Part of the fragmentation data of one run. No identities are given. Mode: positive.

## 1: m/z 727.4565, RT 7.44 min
(413.270 8)
(724.506 5)
(727.460 100)

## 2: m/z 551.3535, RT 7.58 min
(142.059 2)
(186.088 3)
(199.087 2)
(219.157 3)
(239.137 3)
(259.117 4)
(290.059 3)
(407.298 3)
(425.222 2)
(451.239 3)
(465.243 10)
(473.725 2)
(479.264 3)
(484.302 3)
(494.518 3)
(507.243 3)
(521.250 3)
(527.527 3)
(549.245 2)
(549.351 2)
(551.355 100)

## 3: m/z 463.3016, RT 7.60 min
(134.095 9)
(136.124 4)
(140.082 4)
(143.024 6)
(156.075 4)
(171.026 4)
(179.000 11)
(188.049 7)
(189.057 4)
(199.093 4)
(206.996 6)
(219.095 14)
(242.981 7)
(243.980 4)
(244.972 8)
(315.202 5)
(337.153 4)
(428.980 4)
(460.398 4)
(461.284 4)
(461.405 4)
(463.302 100)

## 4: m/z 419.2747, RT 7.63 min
(169.080 7)
(199.095 11)
(295.155 8)
(333.168 12)
(416.740 10)
(417.751 8)
(419.274 100)

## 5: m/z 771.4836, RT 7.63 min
(271.037 6)
(361.230 7)
(716.722 7)
(767.541 8)
(768.538 8)
(769.532 6)
(771.485 100)

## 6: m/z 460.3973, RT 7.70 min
(134.095 35)
(135.099 24)
(143.022 14)
(145.019 13)
(165.094 13)
(174.070 16)
(179.008 17)
(180.999 26)
(186.082 15)
(208.993 16)
(215.090 13)
(219.094 45)
(242.971 30)
(244.972 18)
(247.203 12)
(315.180 22)
(316.189 13)
(337.162 15)
(377.192 18)
(441.319 39)
(442.320 19)
(460.402 100)

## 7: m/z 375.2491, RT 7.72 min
(157.072 6)
(235.934 6)
(255.101 6)
(279.199 4)
(331.226 4)
(335.181 4)
(372.721 6)
(375.252 100)

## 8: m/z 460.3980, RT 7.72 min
(134.097 34)
(142.057 8)
(143.028 11)
(156.079 12)
(173.036 11)
(179.005 17)
(188.052 15)
(199.093 13)
(207.001 8)
(219.095 31)
(232.106 8)
(233.995 12)
(242.976 16)
(243.117 11)
(244.971 15)
(315.181 25)
(392.819 11)
(441.318 13)
(442.326 7)
(458.348 7)
(460.399 100)

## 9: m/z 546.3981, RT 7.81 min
(122.070 10)
(133.087 25)
(145.108 14)
(147.077 20)
(156.079 12)
(165.091 15)
(177.111 9)
(247.209 37)
(273.221 9)
(279.191 18)
(280.200 12)
(291.228 23)
(335.250 26)
(379.284 11)
(381.176 13)
(403.230 29)
(423.311 13)
(465.246 11)
(514.499 12)
(529.374 100)
(530.377 41)
(546.401 84)

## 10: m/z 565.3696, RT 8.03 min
(192.046 8)
(279.246 8)
(293.171 100)
(294.177 17)
(294.292 10)
(295.176 12)
(303.190 7)
(549.411 5)
(565.371 17)

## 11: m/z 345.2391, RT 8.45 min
(343.229 5)
(345.237 100)

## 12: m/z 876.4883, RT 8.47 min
(126.056 2)
(303.232 2)
(316.791 2)
(379.165 2)
(412.165 2)
(413.160 2)
(433.317 2)
(444.197 2)
(445.206 2)
(446.213 2)
(466.173 2)
(484.195 3)
(537.247 2)
(571.300 2)
(593.280 18)
(594.278 6)
(611.284 3)
(722.250 3)
(722.359 11)
(722.449 2)
(723.376 4)
(876.491 100)

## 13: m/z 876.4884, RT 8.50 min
(95.936 3)
(332.148 2)
(394.211 3)
(412.161 4)
(444.193 3)
(466.176 4)
(485.181 3)
(486.190 3)
(514.309 3)
(518.367 3)
(538.240 3)
(568.746 2)
(571.284 5)
(593.279 15)
(594.283 8)
(595.287 5)
(596.267 3)
(722.355 15)
(723.362 5)
(724.349 3)
(874.499 2)
(876.490 100)

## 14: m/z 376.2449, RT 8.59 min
(203.076 6)
(204.101 5)
(264.124 7)
(374.245 12)
(376.246 100)

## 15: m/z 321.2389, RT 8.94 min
(105.068 11)
(107.082 4)
(131.084 4)
(147.120 7)
(153.093 5)
(173.133 4)
(184.796 6)
(203.139 7)
(216.188 8)
(219.175 32)
(247.228 6)
(257.193 5)
(260.170 6)
(275.200 23)
(303.240 5)
(319.177 5)
(319.226 83)
(321.239 100)

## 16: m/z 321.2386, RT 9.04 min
(107.083 9)
(117.069 5)
(133.103 9)
(159.117 6)
(205.124 5)
(217.145 4)
(275.200 16)
(276.199 9)
(303.191 7)
(319.144 7)
(319.222 18)
(321.239 100)

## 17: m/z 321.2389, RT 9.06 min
(173.133 9)
(319.194 5)
(319.228 24)
(321.240 100)

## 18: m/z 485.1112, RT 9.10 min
(83.912 79)
(207.126 72)
(236.153 100)
(385.237 60)
(483.255 78)
(485.104 74)

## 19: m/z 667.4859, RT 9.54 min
(111.073 8)
(343.180 5)
(345.240 100)
(346.244 30)
(347.247 11)
(349.267 16)
(440.201 6)
(497.308 5)

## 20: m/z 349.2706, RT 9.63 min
(153.023 4)
(184.115 4)
(338.964 4)
(347.249 4)
(349.270 100)

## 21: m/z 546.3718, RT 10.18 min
(54.947 28)
(117.050 24)
(121.064 26)
(142.045 25)
(151.073 30)
(161.061 37)
(179.072 34)
(189.056 45)
(189.119 25)
(197.087 21)
(207.064 22)
(225.077 32)
(286.164 29)
(307.094 100)
(312.265 25)
(325.085 30)
(377.191 56)
(433.235 55)
(434.240 30)
(489.314 34)
(544.339 29)
(546.378 90)

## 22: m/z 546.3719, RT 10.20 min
(93.069 19)
(151.074 26)
(179.066 22)
(206.125 18)
(216.138 25)
(225.075 39)
(265.071 31)
(276.158 16)
(307.095 51)
(308.103 19)
(325.084 16)
(343.166 21)
(369.348 19)
(377.191 24)
(378.239 31)
(433.240 25)
(437.211 35)
(487.344 18)
(489.321 20)
(543.356 24)
(544.351 28)
(546.374 100)

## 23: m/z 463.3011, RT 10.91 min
(270.243 5)
(427.360 5)
(461.323 5)
(461.368 4)
(463.302 100)

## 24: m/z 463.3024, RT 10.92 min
(122.102 5)
(351.168 6)
(427.352 5)
(463.302 100)

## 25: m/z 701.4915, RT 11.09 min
(135.120 7)
(175.120 5)
(184.071 4)
(201.095 4)
(211.913 5)
(253.194 9)
(352.225 8)
(510.475 3)
(528.496 6)
(563.346 3)
(563.495 3)
(566.373 5)
(645.434 4)
(646.440 4)
(671.386 5)
(699.593 4)
(701.494 100)

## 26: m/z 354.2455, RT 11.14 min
(57.082 3)
(95.090 2)
(109.103 3)
(112.023 11)
(119.015 4)
(120.022 2)
(124.115 2)
(126.039 2)
(152.148 2)
(194.188 3)
(236.238 3)
(271.241 2)
(294.223 5)
(313.289 3)
(331.302 3)
(332.300 2)
(352.223 2)
(354.246 100)

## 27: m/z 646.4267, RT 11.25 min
(189.130 12)
(218.156 9)
(223.093 11)
(234.149 9)
(262.145 19)
(280.154 27)
(281.158 11)
(283.115 8)
(331.187 9)
(414.268 11)
(445.332 8)
(474.283 27)
(475.270 8)
(526.385 13)
(530.388 10)
(534.302 9)
(535.302 8)
(586.401 21)
(587.412 15)
(588.404 9)
(644.413 16)
(646.428 100)

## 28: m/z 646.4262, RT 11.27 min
(189.124 7)
(205.087 7)
(216.139 21)
(234.147 9)
(262.144 17)
(280.155 7)
(331.185 6)
(361.208 6)
(414.256 12)
(472.273 6)
(474.287 17)
(475.286 9)
(477.320 6)
(526.383 7)
(527.397 7)
(534.304 13)
(559.271 13)
(586.406 32)
(587.406 20)
(589.407 6)
(644.416 14)
(646.427 100)

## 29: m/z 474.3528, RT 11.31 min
(107.049 12)
(125.059 19)
(129.933 10)
(153.055 72)
(153.092 9)
(154.061 15)
(171.064 58)
(172.070 7)
(305.170 17)
(362.228 9)
(365.193 25)
(366.190 7)
(371.328 10)
(417.299 18)
(419.135 10)
(453.277 9)
(471.323 20)
(471.464 9)
(472.343 31)
(474.356 100)

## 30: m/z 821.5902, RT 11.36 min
(184.076 8)
(203.099 5)
(224.894 9)
(259.171 11)
(413.262 8)
(429.235 11)
(465.259 11)
(539.295 11)
(578.373 8)
(592.399 9)
(763.511 6)
(818.521 8)
(818.561 11)
(819.530 15)
(819.666 6)
(821.593 100)

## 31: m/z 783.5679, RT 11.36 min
(99.011 7)
(171.004 7)
(171.049 7)
(177.097 7)
(184.073 15)
(279.145 4)
(301.142 14)
(338.891 7)
(370.243 7)
(391.288 36)
(392.287 9)
(393.296 100)
(394.299 36)
(395.304 10)
(413.265 82)
(414.271 20)
(670.072 7)
(768.566 8)
(781.467 5)
(781.562 6)

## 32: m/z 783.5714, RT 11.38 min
(184.074 13)
(189.007 7)
(301.139 12)
(305.127 7)
(331.235 6)
(391.284 34)
(392.167 7)
(392.286 10)
(393.296 94)
(394.299 40)
(395.305 9)
(413.265 100)
(414.269 26)
(415.265 7)
(561.451 6)
(779.510 6)
(779.627 7)
(780.574 5)
(781.525 7)

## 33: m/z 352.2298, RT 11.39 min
(113.999 4)
(125.038 4)
(128.013 9)
(133.055 4)
(140.016 13)
(141.023 4)
(142.817 4)
(152.015 25)
(153.024 13)
(154.035 5)
(166.032 12)
(180.061 4)
(194.062 4)
(208.077 4)
(250.123 6)
(264.137 5)
(302.190 3)
(303.199 7)
(320.205 47)
(321.206 19)
(350.183 5)
(352.231 100)

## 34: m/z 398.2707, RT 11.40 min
(109.103 13)
(134.097 19)
(140.017 7)
(153.066 6)
(154.020 7)
(162.085 7)
(188.049 6)
(196.061 9)
(219.093 6)
(258.134 8)
(302.184 11)
(320.198 14)
(321.209 12)
(352.232 30)
(353.239 8)
(380.383 5)
(381.387 6)
(398.270 100)

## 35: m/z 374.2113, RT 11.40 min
(175.138 7)
(342.224 4)
(374.210 100)

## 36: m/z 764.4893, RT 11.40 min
(184.070 5)
(261.291 3)
(301.140 12)
(302.149 5)
(374.212 100)
(375.214 34)
(376.212 5)
(391.281 6)
(392.285 5)
(393.303 5)
(399.143 3)
(413.267 73)
(414.269 24)
(415.270 5)
(483.304 3)
(500.403 4)
(749.450 3)
(757.420 3)
(761.578 3)
(762.525 3)
(762.613 3)
(764.489 4)

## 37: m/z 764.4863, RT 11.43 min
(189.013 2)
(230.857 2)
(279.143 3)
(301.097 2)
(301.138 9)
(343.346 2)
(374.212 100)
(375.216 18)
(376.210 7)
(377.223 2)
(378.162 2)
(391.281 13)
(392.286 14)
(393.291 5)
(412.291 2)
(413.267 69)
(414.269 17)
(415.269 2)
(473.124 2)
(500.392 2)
(760.589 2)
(762.612 2)

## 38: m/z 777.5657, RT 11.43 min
(131.082 2)
(171.004 2)
(184.072 5)
(189.015 4)
(213.096 2)
(229.165 2)
(279.158 5)
(301.141 5)
(302.144 2)
(302.204 2)
(391.282 89)
(391.752 2)
(392.290 11)
(393.301 3)
(404.238 2)
(413.266 100)
(414.269 21)
(415.266 2)
(431.284 2)
(774.608 2)
(775.502 2)
(777.572 16)

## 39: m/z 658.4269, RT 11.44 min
(150.126 8)
(228.139 13)
(230.147 6)
(246.148 11)
(247.119 6)
(247.149 6)
(256.133 9)
(274.146 11)
(275.145 7)
(292.151 9)
(293.156 9)
(310.160 6)
(390.466 6)
(426.258 13)
(486.282 14)
(495.262 7)
(538.376 8)
(539.393 6)
(547.300 6)
(598.404 13)
(656.460 6)
(658.431 100)

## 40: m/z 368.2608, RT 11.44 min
(55.969 3)
(99.044 30)
(100.048 4)
(105.008 3)
(112.022 8)
(127.039 100)
(128.041 12)
(129.041 2)
(133.031 5)
(135.113 3)
(140.053 6)
(145.049 31)
(146.054 4)
(220.018 3)
(236.239 5)
(239.169 2)
(254.242 2)
(257.174 18)
(258.182 4)
(294.213 4)
(340.235 3)
(368.261 99)

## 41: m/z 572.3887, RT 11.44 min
(62.968 4)
(159.112 4)
(174.123 5)
(176.117 4)
(177.086 5)
(202.120 7)
(222.131 3)
(234.205 4)
(248.123 6)
(249.117 3)
(266.148 8)
(288.119 6)
(348.147 4)
(400.246 15)
(401.250 5)
(460.273 10)
(512.372 7)
(519.366 3)
(555.397 4)
(570.320 3)
(570.447 10)
(572.392 100)

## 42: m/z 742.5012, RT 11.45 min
(184.073 3)
(236.148 2)
(265.144 2)
(272.162 2)
(279.154 3)
(300.157 3)
(302.994 2)
(318.171 3)
(320.194 3)
(352.230 4)
(374.213 100)
(375.215 23)
(376.215 9)
(379.234 2)
(391.283 64)
(392.282 15)
(393.285 6)
(552.366 2)
(572.388 2)
(603.468 3)
(624.417 3)
(740.524 3)

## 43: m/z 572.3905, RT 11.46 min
(175.111 5)
(202.120 5)
(203.103 3)
(203.127 3)
(230.117 4)
(233.154 3)
(248.127 12)
(266.137 6)
(267.141 3)
(268.128 3)
(288.117 4)
(317.172 3)
(349.139 3)
(400.245 15)
(401.249 4)
(460.261 8)
(461.286 2)
(512.378 7)
(569.366 3)
(569.433 2)
(570.319 3)
(572.392 100)

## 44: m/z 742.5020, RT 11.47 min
(272.156 3)
(279.158 4)
(318.161 4)
(352.234 3)
(360.851 3)
(374.212 100)
(375.213 24)
(376.209 10)
(377.214 3)
(390.250 6)
(391.280 71)
(391.333 6)
(392.283 16)
(491.342 4)
(501.393 3)
(572.391 3)
(664.478 4)
(684.439 3)
(685.457 7)
(738.640 3)
(739.622 5)
(740.526 3)

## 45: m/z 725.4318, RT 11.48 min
(164.917 8)
(185.158 7)
(279.148 5)
(318.164 6)
(343.195 5)
(343.247 7)
(374.212 100)
(375.218 35)
(376.212 10)
(378.195 8)
(388.241 14)
(391.281 32)
(392.284 13)
(447.076 5)
(454.251 5)
(572.387 6)
(687.452 5)
(721.517 11)
(722.515 7)
(723.481 8)
(725.437 7)

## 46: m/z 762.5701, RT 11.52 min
(184.072 12)
(217.119 9)
(264.266 16)
(265.252 16)
(282.279 78)
(283.282 12)
(300.289 25)
(301.290 9)
(318.303 11)
(374.212 10)
(415.657 9)
(500.399 13)
(568.531 46)
(569.534 25)
(586.540 100)
(587.543 45)
(588.551 9)
(647.434 11)
(744.566 9)
(759.572 27)
(760.585 21)
(762.567 50)

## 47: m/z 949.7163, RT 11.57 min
(320.148 5)
(374.231 5)
(379.334 7)
(486.355 100)
(487.361 26)
(488.354 12)
(490.348 7)
(563.501 5)
(668.313 7)
(947.595 7)

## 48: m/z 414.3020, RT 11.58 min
(59.028 7)
(111.115 12)
(125.134 6)
(131.082 10)
(133.121 7)
(139.146 5)
(174.054 15)
(241.252 37)
(242.252 14)
(301.145 10)
(368.266 5)
(414.304 100)

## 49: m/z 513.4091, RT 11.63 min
(143.081 7)
(219.095 5)
(237.229 4)
(245.060 7)
(511.359 40)
(511.461 5)
(513.412 100)

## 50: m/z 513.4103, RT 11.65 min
(177.124 3)
(240.238 3)
(413.263 7)
(414.262 3)
(508.917 3)
(511.359 35)
(513.412 100)

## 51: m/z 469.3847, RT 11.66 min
(121.065 7)
(467.274 5)
(467.417 8)
(469.385 100)

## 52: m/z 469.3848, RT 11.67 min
(243.093 3)
(436.227 3)
(467.230 4)
(467.357 4)
(467.390 5)
(467.448 3)
(469.387 100)

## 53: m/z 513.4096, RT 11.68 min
(413.262 7)
(511.251 3)
(511.301 3)
(511.358 23)
(513.411 100)

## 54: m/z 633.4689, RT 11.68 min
(146.123 5)
(248.242 8)
(269.145 9)
(280.197 8)
(311.186 5)
(512.939 7)
(520.289 8)
(577.438 11)
(630.370 6)
(631.565 10)
(631.631 5)
(633.469 100)

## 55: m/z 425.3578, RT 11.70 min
(121.095 6)
(423.179 6)
(425.359 100)

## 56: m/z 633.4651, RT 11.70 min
(143.069 4)
(146.113 5)
(149.130 4)
(212.148 6)
(223.120 6)
(251.137 9)
(269.154 4)
(287.194 4)
(381.271 4)
(577.472 12)
(630.509 4)
(631.446 6)
(633.471 100)

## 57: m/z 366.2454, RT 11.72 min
(95.085 4)
(109.103 6)
(114.000 4)
(123.114 5)
(140.016 10)
(152.016 30)
(153.022 12)
(154.033 5)
(166.033 9)
(166.066 5)
(167.032 4)
(180.046 8)
(182.065 4)
(194.064 7)
(222.094 4)
(236.112 6)
(264.140 5)
(320.204 48)
(321.210 16)
(322.197 7)
(338.205 4)
(366.246 100)

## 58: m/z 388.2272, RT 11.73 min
(105.069 3)
(149.021 11)
(167.046 4)
(213.157 4)
(279.161 3)
(371.239 4)
(385.286 3)
(388.229 100)

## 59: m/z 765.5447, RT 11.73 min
(119.086 6)
(146.114 6)
(184.076 6)
(237.114 7)
(245.128 8)
(281.105 7)
(283.110 6)
(294.176 5)
(415.312 7)
(500.395 9)
(501.388 5)
(516.825 7)
(603.447 5)
(761.492 5)
(761.543 7)
(762.557 5)
(762.595 14)
(763.470 19)
(763.569 11)
(765.546 100)

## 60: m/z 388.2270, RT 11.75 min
(105.069 4)
(149.022 4)
(283.282 2)
(386.305 2)
(388.230 100)

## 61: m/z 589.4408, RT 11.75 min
(211.065 7)
(214.117 4)
(243.119 4)
(284.265 3)
(360.231 5)
(371.305 4)
(383.205 3)
(431.022 4)
(460.273 4)
(479.268 6)
(586.481 5)
(587.271 4)
(587.404 12)
(589.442 100)

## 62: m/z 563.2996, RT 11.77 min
(179.101 4)
(433.190 8)
(433.228 8)
(434.249 6)
(435.246 13)
(436.263 5)
(447.221 11)
(448.218 4)
(461.227 6)
(462.243 5)
(476.383 5)
(517.254 7)
(518.266 4)
(534.254 5)
(535.302 13)
(536.301 7)
(560.331 6)
(560.390 8)
(561.286 7)
(561.395 8)
(561.495 4)
(563.301 100)

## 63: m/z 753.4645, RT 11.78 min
(146.117 5)
(212.157 6)
(381.336 7)
(388.230 100)
(389.227 24)
(390.227 4)
(400.667 7)
(495.323 6)
(711.395 4)
(738.631 6)
(749.496 6)
(750.586 7)
(753.468 6)

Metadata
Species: Cyanobacteria
Acquired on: maXis
Preparation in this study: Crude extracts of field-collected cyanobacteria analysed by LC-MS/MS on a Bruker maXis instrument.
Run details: method: maXis LC-MS/MS; material: field-collected marine cyanobacteria crude extract
Title: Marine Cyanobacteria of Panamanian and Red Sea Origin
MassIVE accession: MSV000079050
